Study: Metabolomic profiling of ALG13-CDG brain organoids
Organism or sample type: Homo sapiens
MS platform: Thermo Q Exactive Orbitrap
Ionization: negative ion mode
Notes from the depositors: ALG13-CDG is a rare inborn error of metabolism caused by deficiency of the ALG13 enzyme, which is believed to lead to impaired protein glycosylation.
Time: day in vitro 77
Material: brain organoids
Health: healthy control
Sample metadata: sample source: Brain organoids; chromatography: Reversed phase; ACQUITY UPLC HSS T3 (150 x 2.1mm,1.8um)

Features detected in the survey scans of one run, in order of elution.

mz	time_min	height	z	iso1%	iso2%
575.418	26.65	2.8e6	1	35	-
384.242	26.65	1.3e6	1	21	37
480.217	26.65	1.0e6	1	24	-
436.282	26.65	8.2e5	-	-	-
625.434	26.65	5.6e5	-	-	-
259.137	26.67	1.8e6	1	13	-
256.228	26.68	1.1e6	-	-	-
629.465	26.69	8.2e5	1	45	-
393.275	26.69	6.9e5	-	-	-
309.170	26.69	4.9e5	-	-	-
319.202	26.70	6.1e5	-	-	-
373.270	26.72	1.4e6	1	20	-
236.165	26.72	7.0e5	-	-	-
266.212	26.73	8.2e6	1	18	-
326.233	26.75	1.1e7	1	18	-
409.270	26.76	8.2e5	-	-	-
194.155	26.76	6.8e5	-	-	-
508.376	26.77	6.2e5	-	-	-
655.480	26.77	5.1e5	-	-	-
281.223	26.78	1.4e7	1	16	-
306.207	26.78	7.8e6	1	21	-
256.192	26.78	3.4e6	1	14	-
128.108	26.78	3.0e6	-	-	-
300.217	26.78	2.3e6	-	-	-
317.199	26.78	1.2e6	-	-	-
384.242	26.78	8.9e5	-	-	-
327.228	26.79	1.6e6	1	18	-
380.244	26.79	6.2e5	-	-	-
130.944	26.80	1.7e7	-	-	-
312.290	26.80	1.2e7	1	21	-
358.223	26.80	2.7e6	-	-	-
302.189	26.80	8.4e5	-	-	-
366.228	26.80	5.7e5	-	-	-
212.166	26.81	9.2e6	1	14	-
342.300	26.81	5.1e6	1	21	-
356.207	26.82	1.8e6	1	21	-
360.238	26.82	7.7e5	-	-	-
313.213	26.84	4.1e6	1	18	-
374.218	26.84	9.3e5	-	-	-
373.234	26.84	8.7e5	-	-	-
359.226	26.84	5.3e5	-	-	-
347.233	26.85	6.1e5	-	-	-
314.197	26.86	1.4e6	1	16	-
257.187	26.86	7.5e5	-	-	-
423.322	26.86	6.5e5	-	-	-
295.239	26.88	1.4e6	1	18	-
492.381	26.88	5.5e5	-	-	-
115.076	26.89	1.7e6	-	-	-
311.234	26.89	9.1e5	-	-	-
336.217	26.89	5.1e5	-	-	-
301.205	26.90	1.1e6	-	-	-
260.186	26.90	7.4e5	-	-	-
393.348	26.91	7.0e6	1	24	3
325.249	26.91	5.2e6	1	20	-
395.291	26.91	4.4e6	-	-	-
429.325	26.91	7.3e5	1	36	33
453.370	26.92	1.1e7	1	27	4
357.275	26.92	1.3e6	1	19	-
200.166	26.92	1.0e6	-	-	-
439.354	26.92	9.4e5	-	-	-
371.247	26.92	5.3e5	-	-	-
290.197	26.93	3.8e6	1	15	-
413.302	26.93	3.5e6	1	22	-
337.285	26.93	2.3e6	1	24	-
397.307	26.94	2.2e6	1	28	-
275.186	26.95	1.6e6	1	19	16
125.097	26.95	1.3e6	-	-	-
265.181	26.95	1.1e6	1	19	-
666.470	26.98	5.9e5	-	-	-
266.225	26.98	5.0e5	-	-	-
396.294	26.99	1.1e6	-	-	-
716.532	26.99	9.8e5	1	45	-
468.189	26.99	6.9e5	-	-	-
633.496	26.99	5.2e5	-	-	-
87.044	27.00	5.4e6	-	-	-
128.108	27.00	3.2e6	-	-	-
636.459	27.00	8.7e5	1	32	-
735.527	27.01	9.0e6	1	43	9
757.508	27.01	1.1e6	1	50	-
650.475	27.01	6.8e5	1	43	-
449.263	27.02	3.7e6	1	25	-
467.186	27.02	2.8e6	-	-	-
463.248	27.02	6.1e5	-	-	-
677.485	27.03	1.4e6	1	44	-
332.270	27.03	9.7e5	-	-	-
594.413	27.03	7.6e5	-	-	-
309.218	27.03	4.1e6	1	18	-
369.239	27.03	3.1e6	1	18	-
128.108	27.03	2.5e6	-	-	-
293.187	27.04	1.8e6	1	19	-
315.228	27.05	1.8e6	1	19	-
717.516	27.05	8.5e5	1	50	-
355.223	27.05	8.1e5	-	-	-
648.459	27.05	5.3e5	-	-	-
663.470	27.07	6.1e5	1	40	-
295.202	27.08	4.9e6	1	16	-
285.218	27.08	7.2e5	-	-	-
480.345	27.09	2.2e6	1	28	-
220.134	27.09	1.0e6	-	-	-
239.126	27.09	9.3e5	-	-	-
